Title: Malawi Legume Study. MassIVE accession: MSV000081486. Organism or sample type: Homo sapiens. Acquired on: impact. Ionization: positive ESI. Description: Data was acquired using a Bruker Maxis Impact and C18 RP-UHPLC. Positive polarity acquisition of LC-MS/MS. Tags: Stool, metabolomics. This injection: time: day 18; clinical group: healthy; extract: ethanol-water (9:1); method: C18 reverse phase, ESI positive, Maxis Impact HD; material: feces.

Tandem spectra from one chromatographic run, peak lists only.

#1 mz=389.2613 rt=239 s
93.071 134
121.101 125
223.181 107
225.176 125
258.104 171
324.144 107
335.237 134
353.243 270
371.259 999
372.251 116

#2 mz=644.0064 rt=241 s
207.056 132
279.090 94
355.264 115
403.718 117
508.721 92
576.325 89
588.028 100
602.720 115
605.135 89
644.012 999

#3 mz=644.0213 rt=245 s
89.060 199
133.083 286
149.086 133
177.112 218
212.131 130
337.096 140
517.081 133
554.667 124
641.008 182
644.014 999

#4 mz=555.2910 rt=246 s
304.209 137
381.320 131
411.743 131
427.314 159
457.328 999
458.328 440
475.339 780
476.333 162
552.910 134
555.295 194

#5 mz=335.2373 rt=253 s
165.115 188
199.090 260
203.095 177
209.136 844
227.152 237
257.042 193
316.137 215
317.225 508
325.075 193
335.238 999

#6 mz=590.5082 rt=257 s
89.059 673
102.071 294
133.087 547
166.090 331
177.113 493
188.106 343
343.167 910
344.169 314
464.217 999
465.221 722

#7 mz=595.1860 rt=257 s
80.055 193
89.060 999
102.069 321
124.080 188
133.086 832
166.090 263
168.109 185
177.112 386
188.102 266
221.139 347

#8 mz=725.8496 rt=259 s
87.043 204
89.060 808
102.064 259
124.080 498
133.085 999
146.095 264
177.112 773
199.127 259
221.140 607
265.175 253

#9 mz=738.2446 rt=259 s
87.043 230
89.061 815
102.065 230
133.086 999
144.079 408
146.097 263
168.109 309
177.113 946
219.118 220
221.141 329

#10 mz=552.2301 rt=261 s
89.060 418
133.086 665
155.101 295
168.107 347
177.114 364
413.233 552
414.248 309
431.243 320
511.199 429
529.215 999

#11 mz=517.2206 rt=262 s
107.085 142
142.938 999
144.934 152
195.128 116
217.188 124
233.788 98
237.922 106
489.972 95
511.157 106
517.220 674

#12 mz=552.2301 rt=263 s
133.088 242
395.228 301
413.240 341
414.240 150
431.247 333
493.198 298
511.203 387
529.214 999
530.223 386
531.219 178

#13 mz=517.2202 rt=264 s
133.086 111
140.070 73
142.938 999
146.089 83
168.107 73
379.280 120
514.287 73
514.392 99
515.413 73
517.225 342

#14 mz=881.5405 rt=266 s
159.116 164
337.259 139
355.268 614
356.269 160
373.276 999
391.288 255
409.295 776
410.296 322
411.309 187
878.447 141

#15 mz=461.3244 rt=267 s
141.064 63
163.034 55
191.106 61
193.130 47
267.180 48
281.149 50
367.307 50
391.260 60
409.276 60
461.322 999

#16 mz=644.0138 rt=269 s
241.972 96
361.130 113
400.446 119
437.153 116
439.190 116
496.738 108
497.316 108
615.990 150
641.015 161
644.008 999

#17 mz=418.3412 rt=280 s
121.104 139
127.112 141
145.100 233
227.179 261
253.206 152
357.280 154
381.316 999
382.318 439
399.330 405
400.335 196

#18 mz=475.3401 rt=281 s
80.948 59
126.119 50
147.119 58
413.241 74
431.245 61
432.246 52
467.268 72
472.297 149
473.307 126
475.340 999

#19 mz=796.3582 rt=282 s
180.104 227
458.201 94
502.200 414
503.201 230
528.198 99
627.282 450
628.285 124
671.272 324
672.293 123
796.357 999

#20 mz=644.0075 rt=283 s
118.089 83
127.119 100
130.973 90
133.086 73
271.311 81
434.010 105
471.836 78
579.210 83
582.021 88
644.008 999

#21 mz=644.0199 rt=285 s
83.087 94
127.039 67
167.122 90
172.035 79
180.924 106
322.073 85
518.859 69
635.356 112
641.006 69
644.010 999

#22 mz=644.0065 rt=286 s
80.949 57
201.057 46
429.144 44
433.174 44
445.867 49
459.156 42
502.217 44
558.317 44
612.359 50
644.009 999

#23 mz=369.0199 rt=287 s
111.074 539
196.921 587
220.993 602
247.938 872
294.962 523
323.024 523
338.013 729
348.759 999
351.013 619
367.345 555

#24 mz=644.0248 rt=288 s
155.104 804
185.094 673
338.321 717
349.128 673
395.100 738
439.133 825
478.025 738
572.270 760
602.035 999
641.005 738

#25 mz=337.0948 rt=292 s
135.100 783
159.116 864
182.018 918
190.938 729
197.984 783
203.089 756
204.016 918
246.136 999
277.084 864
332.856 972

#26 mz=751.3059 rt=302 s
95.058 56
157.803 59
409.190 56
437.196 999
438.190 160
439.201 154
466.108 56
593.792 54
720.368 54
728.071 56

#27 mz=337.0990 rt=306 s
165.096 595
183.025 666
216.913 642
236.114 666
246.922 809
277.211 714
291.199 642
331.212 999
335.192 738
335.218 761

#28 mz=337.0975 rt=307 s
159.118 604
200.779 627
201.249 766
217.109 674
233.050 697
265.134 999
301.131 604
317.663 697
330.236 627
335.213 976

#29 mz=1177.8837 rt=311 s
357.279 999
358.283 264
375.290 109
785.594 285
786.594 161
787.600 44

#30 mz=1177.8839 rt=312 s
339.268 63
357.279 999
358.281 252
375.290 101
785.594 330
786.598 157
787.596 54
